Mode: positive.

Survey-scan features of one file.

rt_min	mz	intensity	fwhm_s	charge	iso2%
0.72	215.915	8.2e1	4	-	-
0.72	611.887	7.9e1	4	-	-
0.72	244.869	6.6e1	4	-	-
0.72	615.853	5.9e1	4	-	-
0.72	482.858	5.1e1	3	-	-
0.72	899.796	4.5e1	3	-	-
0.72	105.005	4.1e1	4	-	-
0.72	928.785	2.8e1	3	-	-
0.72	267.933	2.0e1	3	-	-
0.73	612.889	8.9e1	4	-	-
0.73	296.944	7.6e1	4	-	-
0.73	556.859	6.8e1	5	-	-
0.73	301.899	5.6e1	3	-	-
0.73	582.893	5.3e1	3	-	-
0.73	529.869	5.1e1	3	-	-
0.73	446.822	4.8e1	3	-	-
0.73	185.962	4.4e1	2	-	-
0.73	130.019	4.0e1	4	-	-
0.73	285.896	3.9e1	2	-	-
0.73	222.907	3.6e1	4	-	-
0.73	567.828	3.1e1	2	-	-
0.73	227.988	2.8e1	3	-	-
0.74	327.896	7.2e1	3	-	-
0.74	300.904	5.4e1	3	-	-
0.74	117.947	4.5e1	5	-	-
0.74	153.036	3.3e1	3	-	-
0.78	360.823	5.8e1	3	-	-
0.79	594.741	7.6e1	3	-	-
0.79	207.891	5.6e1	2	-	-
0.79	802.558	7.5e1	3	-	-
0.80	958.488	9.4e1	2	-	-
0.84	134.046	8.2e1	10	-	-
0.84	133.061	8.0e1	3	-	-
0.84	187.028	5.1e1	3	-	-
0.85	322.969	4.4e1	4	-	-
0.85	298.995	3.8e1	4	-	-
0.85	116.037	3.1e1	3	-	-
0.85	131.053	8.2e1	4	-	-
0.85	285.011	4.1e1	4	-	-
0.86	252.974	8.9e1	3	-	-
